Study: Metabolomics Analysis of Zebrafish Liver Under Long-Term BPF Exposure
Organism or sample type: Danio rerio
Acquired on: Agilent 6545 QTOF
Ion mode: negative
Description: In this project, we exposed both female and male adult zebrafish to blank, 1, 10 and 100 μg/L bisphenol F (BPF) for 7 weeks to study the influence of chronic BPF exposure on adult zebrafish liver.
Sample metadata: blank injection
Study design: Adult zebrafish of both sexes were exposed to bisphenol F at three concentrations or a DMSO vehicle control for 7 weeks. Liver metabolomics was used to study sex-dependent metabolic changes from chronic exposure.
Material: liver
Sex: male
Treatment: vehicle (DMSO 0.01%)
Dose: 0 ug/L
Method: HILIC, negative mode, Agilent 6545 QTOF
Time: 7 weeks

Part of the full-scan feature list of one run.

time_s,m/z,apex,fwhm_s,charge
408,266.9,1.5e3,6,-
408,362.9,4.5e2,4,-
408,344.9,3.5e2,4,-
409,111.0,1.9e3,8,-
409,189.0,1.5e3,7,-
410,306.1,1.9e4,8,1
410,79.0,1.2e3,8,-
412,174.1,9.8e2,8,-
413,488.2,1.5e3,7,-
413,214.0,6.1e2,9,-
413,131.1,3.9e2,6,-
413,157.1,2.9e2,10,-
414,662.1,2.6e3,8,1
414,102.1,1.1e3,9,-
414,540.1,7.6e2,7,-
415,146.0,2.8e4,9,1
415,128.0,6.9e2,9,-
416,320.0,1.8e3,9,1
418,174.0,2.0e3,8,-
418,237.1,3.9e2,20,-
419,208.9,4.1e2,36,-
420,121.0,3.2e2,27,-
422,310.9,3.4e2,25,-
423,173.0,7.6e3,29,-
423,165.0,3.3e2,19,-
424,91.0,1.5e3,11,-
425,132.0,7.2e3,9,-
425,232.9,1.1e3,28,-
425,293.2,4.5e2,18,-
425,134.0,3.6e2,5,-
426,179.1,1.2e3,8,-
426,116.9,9.1e2,82,-
428,103.0,8.2e2,24,-
428,244.1,4.8e2,7,-
429,91.0,1.6e3,14,-
430,117.0,1.6e3,8,-
430,154.9,1.4e3,28,-
433,171.0,2.2e3,8,-
434,147.0,1.4e3,12,-
434,327.0,4.6e2,4,-
435,143.1,3.0e2,31,-
436,323.0,1.1e3,8,-
436,293.1,3.1e2,7,-
437,145.0,6.7e3,8,1
437,85.0,3.2e2,15,-
438,101.0,1.4e3,10,-
438,193.0,3.6e2,11,-
442,115.1,4.0e2,86,-
443,606.1,1.1e3,8,-
444,503.2,1.6e3,14,1
444,341.1,9.1e2,18,-
447,347.0,4.5e3,8,1
447,426.0,1.6e3,10,-
447,229.0,1.1e3,8,-
447,425.0,6.9e2,9,-
447,307.0,4.7e2,12,-
447,191.0,3.7e2,31,-
448,521.0,4.7e2,7,-
448,293.2,3.8e2,17,-
448,173.0,3.5e2,24,-
454,89.0,3.9e2,5,-
455,237.0,9.7e2,19,-
455,333.1,4.6e2,5,-
455,279.9,3.7e2,6,-
455,121.0,3.1e2,10,-
456,202.0,7.8e2,11,-
456,124.0,7.0e2,13,-
457,133.0,5.3e4,14,1
457,84.0,6.3e3,513,-
458,97.0,2.8e3,17,-
458,115.0,2.6e3,14,-
458,207.0,2.2e3,10,-
458,153.0,1.7e3,8,-
458,71.0,4.3e2,15,-
458,194.9,2.9e2,7,-
459,89.0,5.9e2,5,-
459,106.0,4.7e2,20,-
459,315.0,3.8e2,14,-
460,234.9,3.9e2,13,-
461,174.9,1.1e3,19,-
461,79.0,9.4e2,19,-
462,252.9,7.0e2,20,-
463,259.0,1.3e3,12,-
463,330.9,4.0e2,12,-
463,312.9,3.7e2,8,-
468,147.0,4.1e2,18,-
468,143.1,3.2e2,37,-
468,666.2,2.9e2,12,-
470,163.0,4.3e2,34,-
471,289.0,7.5e2,8,-
471,565.0,5.9e2,7,-
471,221.1,5.0e2,7,-
471,166.1,3.0e2,24,-
473,665.2,1.0e3,17,-
474,171.0,3.1e2,9,-
476,169.0,1.5e3,7,-
479,362.1,7.0e2,8,-
479,232.9,6.1e2,25,-
480,173.0,3.9e3,22,1
482,506.0,4.0e2,17,-
